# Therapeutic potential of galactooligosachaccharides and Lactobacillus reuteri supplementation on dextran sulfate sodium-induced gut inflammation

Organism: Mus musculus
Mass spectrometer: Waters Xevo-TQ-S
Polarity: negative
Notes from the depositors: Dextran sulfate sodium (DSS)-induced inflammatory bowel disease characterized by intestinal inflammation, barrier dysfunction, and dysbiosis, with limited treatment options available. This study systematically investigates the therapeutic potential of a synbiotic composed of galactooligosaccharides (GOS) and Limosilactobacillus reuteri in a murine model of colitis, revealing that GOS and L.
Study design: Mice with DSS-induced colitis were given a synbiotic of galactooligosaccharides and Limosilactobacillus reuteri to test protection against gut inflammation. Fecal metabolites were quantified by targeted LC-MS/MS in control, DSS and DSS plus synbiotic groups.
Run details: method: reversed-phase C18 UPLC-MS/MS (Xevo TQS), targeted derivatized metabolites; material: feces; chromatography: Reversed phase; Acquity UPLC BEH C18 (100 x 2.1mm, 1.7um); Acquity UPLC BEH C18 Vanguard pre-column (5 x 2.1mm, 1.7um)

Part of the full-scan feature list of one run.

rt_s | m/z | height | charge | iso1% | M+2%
723 | 414.300 | 1.3e4 | - | - | -
728 | 464.300 | 5.8e4 | - | - | -
731 | 414.300 | 1.7e5 | - | - | -
735 | 464.300 | 3.2e3 | - | - | -
736 | 414.300 | 9.5e3 | - | - | -
740 | 414.300 | 1.0e4 | - | - | -
741 | 440.300 | 6.0e3 | - | - | -
742 | 464.300 | 4.7e5 | - | - | -
747 | 376.210 | 4.4e3 | - | - | -
750 | 440.300 | 8.5e5 | - | - | -
752 | 464.300 | 1.7e6 | - | - | -
752 | 376.210 | 1.2e7 | - | - | -
752 | 379.210 | 5.6e4 | - | - | -
754 | 414.300 | 4.1e7 | - | - | -
758 | 379.210 | 1.4e6 | - | - | -
759 | 376.210 | 3.7e6 | - | - | -
764 | 440.300 | 6.4e6 | - | - | -
764 | 464.300 | 5.3e5 | - | - | -
770 | 379.210 | 3.1e3 | - | - | -
771 | 376.210 | 1.6e4 | - | - | -
774 | 376.210 | 1.4e4 | - | - | -
777 | 440.300 | 4.1e6 | - | - | -
779 | 414.300 | 4.1e4 | - | - | -
